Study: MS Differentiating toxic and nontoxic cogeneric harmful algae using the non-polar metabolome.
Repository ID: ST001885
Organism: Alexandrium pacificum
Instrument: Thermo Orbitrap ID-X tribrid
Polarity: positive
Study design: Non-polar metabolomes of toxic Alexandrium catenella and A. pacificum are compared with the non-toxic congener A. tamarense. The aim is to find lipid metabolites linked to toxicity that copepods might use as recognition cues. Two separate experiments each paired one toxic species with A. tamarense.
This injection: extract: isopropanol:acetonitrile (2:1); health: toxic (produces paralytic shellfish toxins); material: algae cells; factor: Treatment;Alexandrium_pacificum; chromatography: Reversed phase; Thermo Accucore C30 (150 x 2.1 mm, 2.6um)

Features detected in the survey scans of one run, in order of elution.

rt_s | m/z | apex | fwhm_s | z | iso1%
345 | 820.714 | 1.5e6 | 4 | 1 | 55
345 | 1420.049 | 8.4e5 | 4 | 1 | 103
345 | 766.577 | 2.6e6 | 7 | 1 | 52
345 | 907.522 | 2.3e6 | 4 | 1 | 58
345 | 970.713 | 8.9e5 | 6 | 1 | 65
345 | 658.577 | 8.6e5 | 5 | 1 | 48
346 | 707.594 | 1.2e6 | 7 | 1 | 47
346 | 1026.653 | 2.9e6 | 4 | 1 | 75
347 | 686.572 | 2.2e6 | 5 | 1 | 45
347 | 1040.669 | 2.0e6 | 6 | 1 | 81
347 | 938.541 | 1.8e6 | 5 | - | -
347 | 961.530 | 1.1e6 | 6 | 1 | 65
347 | 592.530 | 6.8e5 | 10 | 1 | 40
347 | 794.609 | 6.0e5 | 6 | 1 | 61
348 | 1038.739 | 2.6e6 | 4 | 1 | 67
348 | 1122.833 | 1.8e6 | 5 | 1 | 89
349 | 1108.818 | 3.1e6 | 4 | 1 | 78
349 | 1066.771 | 1.5e6 | 5 | 1 | 70
349 | 1043.695 | 7.1e5 | 4 | 1 | 85
349 | 630.582 | 5.9e5 | 4 | 1 | 42
349 | 812.619 | 8.5e5 | 4 | 1 | 50
350 | 566.551 | 5.6e5 | 5 | - | -
350 | 672.593 | 3.7e6 | 5 | 1 | 49
351 | 568.530 | 3.5e6 | 5 | 1 | 34
351 | 758.222 | 2.0e6 | 5 | 1 | 50
351 | 616.551 | 9.5e5 | 5 | 1 | 36
351 | 624.593 | 8.1e5 | 6 | 1 | 49
351 | 291.232 | 7.9e5 | 10 | 1 | 20
351 | 1242.023 | 6.7e5 | 3 | 1 | 81
351 | 684.593 | 6.0e5 | 4 | - | -
351 | 643.549 | 5.4e5 | 4 | - | -
351 | 621.507 | 5.4e5 | 4 | 1 | 41
352 | 523.472 | 3.3e6 | 5 | 1 | 34
352 | 610.577 | 2.1e6 | 6 | 1 | 50
352 | 615.518 | 7.5e5 | 5 | 1 | 32
352 | 798.682 | 6.4e5 | 6 | 1 | 60
352 | 984.606 | 5.3e5 | 4 | 1 | 79
352 | 545.454 | 1.7e6 | 5 | 1 | 36
352 | 540.499 | 1.6e6 | 6 | 1 | 45
352 | 1208.003 | 1.0e6 | 4 | 1 | 81
352 | 295.263 | 6.3e5 | 5 | 1 | 22
353 | 615.496 | 3.3e6 | 4 | 1 | 39
353 | 507.525 | 1.0e6 | 5 | 1 | 43
353 | 575.503 | 7.4e5 | 5 | 1 | 53
353 | 594.630 | 7.2e5 | 4 | 1 | 42
353 | 608.646 | 5.7e5 | 4 | 1 | 47
356 | 636.556 | 1.3e6 | 4 | 1 | 51
357 | 1020.729 | 6.3e5 | 15 | 1 | 70
358 | 762.603 | 1.3e6 | 5 | 1 | 52
359 | 413.266 | 7.9e5 | 21 | 1 | 28
359 | 893.648 | 5.6e5 | 4 | 1 | 61
360 | 958.771 | 2.0e6 | 4 | 1 | 64
360 | 972.786 | 1.2e6 | 4 | 1 | 68
360 | 888.692 | 1.1e6 | 4 | 1 | 58
360 | 916.724 | 9.3e5 | 4 | 1 | 71
361 | 660.556 | 1.4e6 | 6 | 1 | 47
361 | 560.504 | 5.7e5 | 5 | 1 | 38
364 | 642.546 | 1.5e6 | 6 | - | -
365 | 1008.786 | 2.6e6 | 6 | 1 | 76
365 | 614.514 | 1.9e6 | 6 | 1 | 41
365 | 1022.802 | 1.6e6 | 6 | 1 | 75
365 | 966.739 | 1.3e6 | 6 | 1 | 68
366 | 938.708 | 2.0e6 | 7 | 1 | 61
366 | 943.663 | 7.7e5 | 6 | - | -
366 | 769.607 | 8.6e5 | 4 | 1 | 60
367 | 747.625 | 9.3e5 | 4 | 1 | 40
368 | 1280.075 | 3.6e6 | 4 | 1 | 108
368 | 629.550 | 1.9e6 | 5 | 1 | 41
368 | 610.541 | 1.3e6 | 6 | 1 | 42
368 | 351.253 | 1.2e6 | 4 | 1 | 28
368 | 716.655 | 1.0e6 | 4 | 1 | 45
368 | 673.588 | 9.1e5 | 5 | 1 | 49
368 | 1244.039 | 7.5e5 | 4 | 1 | 75
368 | 667.506 | 7.2e5 | 5 | 1 | 42
368 | 730.671 | 6.5e5 | 4 | 1 | 51
368 | 1218.023 | 6.4e5 | 4 | 1 | 85
368 | 568.566 | 4.0e6 | 4 | 1 | 41
368 | 661.588 | 8.3e5 | 5 | 1 | 36
369 | 687.603 | 8.2e5 | 4 | 1 | 39
370 | 832.606 | 1.6e6 | 5 | 1 | 47
370 | 763.765 | 6.8e5 | 9 | 1 | 57
371 | 820.606 | 7.0e5 | 5 | 1 | 49
371 | 666.687 | 4.0e6 | 4 | 1 | 47
371 | 610.625 | 1.7e6 | 5 | 1 | 45
372 | 636.556 | 1.2e6 | 4 | 1 | 40
372 | 736.588 | 8.1e5 | 6 | 1 | 54
373 | 760.609 | 5.7e5 | 4 | 1 | 53
373 | 594.546 | 1.0e6 | 4 | 1 | 40
373 | 566.514 | 9.8e5 | 4 | 1 | 36
373 | 830.687 | 7.6e5 | 4 | 1 | 53
373 | 549.488 | 5.7e5 | 4 | 1 | 38
377 | 990.739 | 6.4e5 | 4 | 1 | 69
377 | 784.666 | 5.4e5 | 8 | 1 | 47
377 | 1060.818 | 6.4e5 | 4 | 1 | 77
379 | 943.498 | 3.3e6 | 4 | 1 | 72
379 | 712.588 | 2.1e6 | 4 | 1 | 52
379 | 925.488 | 1.9e6 | 4 | 1 | 78
379 | 810.624 | 1.5e6 | 4 | 1 | 54
379 | 880.703 | 1.5e6 | 4 | 1 | 59
379 | 616.509 | 8.8e5 | 4 | 1 | 45
379 | 1030.603 | 5.8e5 | 4 | 1 | 67
379 | 669.545 | 5.6e5 | 4 | 1 | 45
380 | 984.786 | 1.9e6 | 4 | 1 | 71
380 | 714.603 | 1.7e6 | 5 | 1 | 56
380 | 914.708 | 1.4e6 | 5 | 1 | 71
380 | 894.718 | 1.0e6 | 4 | 1 | 66
380 | 942.739 | 9.0e5 | 4 | 1 | 54
380 | 838.656 | 6.1e5 | 6 | 1 | 59
380 | 691.527 | 3.9e6 | 5 | 1 | 49
380 | 908.755 | 2.4e6 | 4 | 1 | 64
380 | 838.677 | 1.8e6 | 4 | 1 | 68
380 | 922.771 | 1.5e6 | 4 | 1 | 70
380 | 998.802 | 1.1e6 | 4 | 1 | 69
380 | 866.708 | 9.4e5 | 4 | 1 | 61
381 | 644.561 | 4.1e6 | 4 | 1 | 46
381 | 900.729 | 1.6e6 | 4 | 1 | 69
381 | 660.556 | 1.4e6 | 6 | 1 | 45
381 | 649.517 | 1.3e6 | 4 | 1 | 41
381 | 906.718 | 6.4e5 | 6 | - | -
381 | 1011.805 | 6.1e5 | 4 | 1 | 26
381 | 938.708 | 7.2e5 | 6 | 1 | 64
382 | 769.607 | 5.7e5 | 7 | 1 | 51
382 | 1008.786 | 9.3e5 | 4 | 1 | 63
382 | 480.514 | 6.1e5 | 5 | 1 | 39
383 | 830.687 | 5.4e5 | 4 | 1 | 70
384 | 747.625 | 2.3e6 | 6 | 1 | 45
384 | 672.593 | 2.1e6 | 4 | 1 | 47
384 | 906.661 | 1.6e6 | 4 | 1 | 63
384 | 883.585 | 1.1e6 | 4 | 1 | 64
384 | 1254.866 | 1.0e6 | 4 | 1 | 78
384 | 677.548 | 5.8e5 | 4 | 1 | 49
385 | 866.630 | 1.1e6 | 4 | 1 | 57
385 | 850.656 | 6.0e5 | 4 | 1 | 64
385 | 712.609 | 5.8e5 | 6 | - | -
385 | 911.745 | 5.7e5 | 4 | 1 | 56
385 | 1070.823 | 5.4e5 | 5 | 1 | 56
386 | 1092.738 | 1.6e6 | 3 | 1 | 73
386 | 1022.744 | 1.1e6 | 14 | 1 | 71
386 | 1046.744 | 9.1e5 | 19 | 1 | 81
386 | 776.724 | 6.2e5 | 5 | 1 | 70
386 | 762.709 | 1.6e6 | 4 | 1 | 50
386 | 857.648 | 8.5e5 | 3 | 1 | 48
386 | 952.703 | 6.2e5 | 5 | 1 | 85
387 | 697.586 | 3.5e6 | 4 | 1 | 45
387 | 832.241 | 2.2e6 | 4 | 1 | 62
387 | 720.662 | 1.6e6 | 4 | 1 | 52
387 | 852.693 | 1.1e6 | 4 | 1 | 55
387 | 788.724 | 9.9e5 | 4 | 1 | 50
387 | 854.630 | 9.5e5 | 5 | 1 | 62
387 | 723.601 | 2.6e6 | 4 | 1 | 46
387 | 810.625 | 1.1e6 | 6 | 1 | 50
387 | 746.677 | 9.9e5 | 4 | 1 | 65
387 | 659.483 | 7.2e5 | 3 | 1 | 40
387 | 1094.751 | 6.1e5 | 5 | 1 | 74
387 | 878.708 | 5.9e5 | 4 | 1 | 57
387 | 877.653 | 5.8e5 | 4 | 1 | 66
388 | 872.698 | 2.1e6 | 4 | 1 | 57
388 | 551.503 | 1.8e6 | 4 | 1 | 35
388 | 1155.047 | 1.4e6 | 3 | 1 | 68
388 | 392.288 | 1.3e6 | 7 | - | -
388 | 852.671 | 8.3e5 | 8 | 1 | 66
388 | 1028.734 | 6.6e5 | 5 | 1 | 70
388 | 1030.749 | 6.1e5 | 17 | 1 | 77
388 | 964.724 | 5.6e5 | 6 | 1 | 64
388 | 1006.749 | 5.3e5 | 10 | 1 | 74
388 | 890.708 | 1.4e6 | 3 | 1 | 67
388 | 920.698 | 1.2e6 | 8 | 1 | 65
388 | 903.691 | 8.2e5 | 9 | - | -
388 | 836.640 | 5.6e5 | 4 | 1 | 68
389 | 1181.063 | 2.7e6 | 3 | 1 | 75
389 | 371.316 | 1.8e6 | 6 | - | -
389 | 946.713 | 1.4e6 | 18 | 1 | 77
389 | 878.687 | 1.4e6 | 8 | - | -
389 | 313.274 | 1.3e6 | 4 | 1 | 17
389 | 899.818 | 9.2e5 | 3 | 1 | 72
389 | 1121.889 | 7.8e5 | 3 | 1 | 25
389 | 864.693 | 7.1e5 | 4 | 1 | 54
389 | 1078.047 | 7.0e5 | 3 | 1 | 70
389 | 1207.079 | 3.9e6 | 2 | 1 | 77
389 | 1104.063 | 2.2e6 | 2 | 1 | 58
389 | 896.698 | 1.7e6 | 6 | 1 | 48
389 | 710.593 | 8.8e5 | 3 | 1 | 38
389 | 1018.074 | 8.4e5 | 3 | 1 | 81
389 | 339.289 | 7.8e5 | 4 | - | -
389 | 554.598 | 7.0e5 | 3 | 1 | 32
389 | 736.609 | 6.8e5 | 5 | 1 | 44
389 | 640.588 | 6.0e5 | 5 | 1 | 61
389 | 595.530 | 5.8e5 | 3 | 1 | 53
390 | 922.714 | 3.3e6 | 8 | 1 | 68
390 | 743.559 | 3.2e6 | 4 | 1 | 51
390 | 525.488 | 2.8e6 | 3 | 1 | 30
390 | 542.514 | 2.4e6 | 4 | 1 | 40
390 | 940.723 | 1.6e6 | 4 | 1 | 73
390 | 570.546 | 9.0e5 | 5 | 1 | 36
390 | 1010.802 | 8.2e5 | 4 | 1 | 56
390 | 766.635 | 8.1e5 | 4 | 1 | 54
390 | 685.499 | 7.5e5 | 4 | 1 | 47
390 | 1338.080 | 6.7e5 | 3 | 1 | 86
390 | 864.671 | 5.6e5 | 6 | 1 | 54
390 | 794.687 | 5.4e5 | 5 | - | -
